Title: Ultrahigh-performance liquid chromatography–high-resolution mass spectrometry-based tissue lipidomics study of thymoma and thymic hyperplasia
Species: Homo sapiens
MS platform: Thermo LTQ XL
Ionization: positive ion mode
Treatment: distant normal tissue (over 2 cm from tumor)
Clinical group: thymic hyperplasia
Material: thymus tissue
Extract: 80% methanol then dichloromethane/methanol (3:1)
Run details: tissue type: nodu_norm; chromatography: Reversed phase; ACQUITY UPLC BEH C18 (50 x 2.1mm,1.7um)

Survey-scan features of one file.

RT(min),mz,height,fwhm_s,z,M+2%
6.45,115.122,5.9e4,16,-,-
6.45,660.637,1.5e4,71,-,-
6.45,554.475,6.3e3,8,-,-
6.45,614.595,2.9e3,54,-,-
6.47,171.149,4.2e4,685,-,-
6.47,141.113,1.5e4,273,-,-
6.57,510.486,2.0e4,10,1,-
6.57,590.596,7.5e3,10,1,-
6.57,602.563,4.4e3,10,1,-
6.61,555.543,4.8e3,11,1,-
6.63,703.540,1.2e4,11,1,-
6.63,703.516,6.3e3,10,1,-
6.63,658.621,4.2e3,67,-,-
6.64,102.091,2.8e4,346,-,-
6.64,725.553,1.2e4,12,1,-
6.64,841.521,3.4e3,13,1,-
6.64,429.249,2.5e3,24,-,-
6.66,773.535,2.2e4,11,1,9
6.66,175.896,4.0e3,13,-,-
6.66,198.648,3.8e3,29,-,-
6.66,161.070,2.5e3,10,-,-
6.68,907.513,4.8e3,13,1,-
6.68,244.190,3.4e3,10,-,-
6.68,715.549,3.2e3,6,2,-
6.70,703.597,1.7e4,11,1,-
6.70,703.550,1.4e4,11,1,-
6.70,703.671,2.6e3,15,-,-
6.72,703.620,7.8e3,8,1,-
6.76,862.621,9.4e3,11,1,-
6.76,764.518,6.5e3,11,1,-
6.76,113.070,5.8e3,11,-,-
6.76,612.589,3.5e3,16,1,-
6.76,518.454,3.4e3,50,-,-
6.76,609.590,2.6e3,10,-,-
6.77,581.560,4.4e4,9,1,4
6.77,196.758,6.1e3,7,-,-
6.77,518.490,3.3e3,10,-,-
6.77,704.554,2.6e3,6,-,-
6.79,786.524,3.0e3,20,-,-
6.81,768.586,3.2e3,18,1,-
6.81,794.589,2.9e3,37,-,-
6.83,790.534,2.5e3,14,1,-
6.85,284.206,2.9e3,15,-,-
6.85,112.094,2.3e3,32,-,-
6.87,115.122,5.5e4,17,-,-
6.87,729.588,4.4e4,10,1,9
6.87,554.548,2.4e3,12,-,-
6.89,804.550,2.4e3,11,-,-
6.90,116.143,3.8e4,72,-,-
6.90,782.601,4.1e3,11,1,-
6.90,149.128,3.2e3,7,-,-
6.90,758.218,3.1e3,24,-,-
6.96,198.651,3.5e3,19,-,-
6.96,608.522,2.5e3,15,-,-
6.98,116.126,4.0e3,10,-,-
7.00,773.576,2.8e3,16,1,-
7.04,111.091,5.0e4,26,-,-
7.04,684.553,4.0e3,9,1,-
7.04,522.521,2.2e3,9,-,-
7.08,115.122,5.6e4,38,-,-
7.08,156.149,3.2e3,13,-,-
7.13,634.538,3.9e3,19,-,-
7.13,273.253,3.5e3,6,-,-
7.15,758.393,4.5e3,14,-,-
7.17,834.597,6.9e3,14,1,-
7.17,759.473,4.9e3,12,-,-
7.17,198.643,3.0e3,16,-,-
7.17,166.086,2.6e3,55,-,-
7.17,160.133,2.1e3,106,-,-
7.19,758.593,5.9e4,12,1,13
7.19,758.536,5.8e4,10,1,8
7.19,758.604,4.8e4,13,1,16
7.19,758.614,2.9e4,8,1,-
7.19,874.534,2.0e4,11,1,15
7.19,759.520,9.9e3,9,1,-
7.19,759.502,8.2e3,12,1,-
7.19,758.447,7.6e3,14,2,-
7.19,564.532,6.8e3,9,1,-
7.19,198.648,5.2e3,15,-,-
7.19,759.688,4.3e3,8,-,-
7.19,228.195,3.2e3,20,-,-
7.19,758.832,3.0e3,8,-,-
7.19,888.586,2.5e3,12,-,-
7.19,759.723,2.5e3,5,-,-
7.19,1030.496,2.3e3,14,-,-
7.19,962.507,2.2e3,15,-,-
7.20,780.547,2.5e4,14,1,-
7.20,914.527,5.2e3,10,-,-
7.20,606.507,3.9e3,19,-,-
7.20,758.288,3.3e3,8,2,-
7.20,758.218,3.3e3,9,1,-
7.20,429.291,3.3e3,11,-,-
7.20,758.200,3.1e3,7,-,-
7.20,758.313,3.0e3,6,-,-
7.20,761.002,2.9e3,11,-,-
7.20,759.182,2.5e3,9,2,-
7.20,796.521,2.4e3,16,-,-
7.20,918.560,2.4e3,14,-,-
7.20,759.753,2.3e3,5,-,-
7.20,757.571,2.2e3,5,-,-
7.22,189.644,1.0e4,15,2,-
7.22,196.759,8.4e3,17,-,-
7.22,846.539,7.2e3,9,1,-
7.22,769.556,5.2e3,7,2,-
7.22,942.520,5.0e3,14,1,-
7.22,198.650,4.9e3,20,-,-
7.22,189.895,4.5e3,15,-,-
7.22,793.548,4.5e3,10,2,-
7.22,759.439,3.9e3,15,3,-
7.22,189.770,3.9e3,9,-,-
7.22,759.696,3.8e3,8,1,-
7.22,758.876,3.7e3,6,2,-
7.22,758.234,3.6e3,12,2,-
7.22,758.303,3.5e3,15,2,-
7.22,758.259,3.3e3,10,2,-
7.22,759.458,2.8e3,12,3,-
7.22,758.933,2.5e3,6,-,-
7.22,758.984,2.4e3,6,-,-
7.22,758.173,2.3e3,8,-,-
7.24,759.641,8.8e3,11,-,-
7.24,758.357,5.1e3,9,3,-
7.24,758.329,3.8e3,11,-,-
7.24,758.857,3.1e3,6,2,-
7.24,797.525,2.4e3,8,-,-
7.26,759.546,2.7e4,9,1,-
7.26,758.794,4.2e3,10,1,-
7.26,758.345,4.0e3,6,1,-
7.26,1008.515,3.8e3,13,-,-
7.26,194.060,3.8e3,9,-,-
7.26,758.295,3.5e3,10,2,-
7.26,794.596,3.4e3,10,-,-
7.26,937.602,2.9e3,8,-,-
7.26,758.968,2.4e3,6,2,-
7.26,209.096,2.4e3,24,-,-
7.26,965.597,2.2e3,8,-,-
7.27,758.663,1.2e4,13,1,-
7.27,273.493,5.8e3,5,-,-
7.27,429.302,3.2e3,6,-,-
7.29,700.570,8.1e3,10,1,-
7.29,836.539,6.6e3,19,1,-
7.29,784.510,3.0e3,9,-,-
7.29,691.508,2.7e3,7,-,-
7.29,174.054,2.7e3,23,-,-
7.31,794.584,3.7e3,24,-,-
7.31,758.219,2.4e3,5,-,-
7.33,522.595,2.1e4,12,1,-
7.33,785.613,7.7e3,7,-,-
7.33,806.563,5.2e3,14,1,-
7.33,196.148,2.7e3,13,-,-
7.34,573.489,4.7e3,41,-,-
7.34,690.504,3.9e3,12,-,-
7.34,1004.771,3.1e3,19,-,-
7.34,758.685,2.9e3,6,-,-
7.34,227.163,2.3e3,28,-,-
7.36,198.653,4.0e3,9,-,-
7.36,682.360,3.5e3,44,-,-
7.36,900.549,3.3e3,12,1,-
7.36,429.318,2.7e3,6,-,-
7.36,152.070,2.2e3,26,-,-
7.38,196.760,7.1e3,13,-,-
7.40,784.515,3.3e3,12,-,-
7.40,518.454,3.3e3,14,-,-
7.41,540.532,3.9e3,18,-,-
7.43,766.535,2.7e4,13,1,11
7.45,151.061,3.8e3,23,-,-
7.49,612.590,1.4e4,11,1,15
7.49,798.596,4.5e3,12,-,-
7.49,854.571,4.0e3,12,1,-
7.49,198.644,3.3e3,8,-,-
7.49,272.221,2.6e3,29,-,-
7.51,196.762,4.8e3,10,-,-
7.51,962.761,2.3e3,17,-,-
7.51,138.091,2.3e3,9,-,-
7.51,987.769,2.1e3,10,-,-
7.54,887.559,4.0e3,6,-,-
7.54,799.601,2.8e3,8,-,-
7.54,633.608,2.3e3,17,-,-
7.56,810.598,3.8e4,14,1,12
7.56,524.501,1.0e4,11,1,-
7.56,115.086,2.1e3,9,-,-
7.58,113.107,6.7e4,6,-,-
7.58,100.512,1.7e4,11,-,-
7.58,932.618,1.0e4,12,1,18
7.58,100.623,6.6e3,8,-,-
7.58,909.542,4.6e3,11,1,-
7.58,569.558,3.5e3,10,-,-
7.58,634.622,3.3e3,27,-,-
7.58,171.185,2.7e3,46,-,-
7.58,988.778,2.4e3,36,-,-
7.60,881.590,5.6e3,14,1,-
7.60,957.525,4.0e3,12,1,-
7.62,494.564,2.2e4,12,1,-
7.62,260.222,2.7e3,40,-,-
7.62,888.565,2.4e3,11,-,-
7.64,111.091,5.1e4,34,-,-
7.64,808.581,1.1e4,20,-,-
7.66,116.143,3.9e4,32,-,-
7.66,572.486,1.3e4,60,-,-
7.68,167.154,3.3e3,28,-,-
7.71,720.552,5.3e4,12,1,6
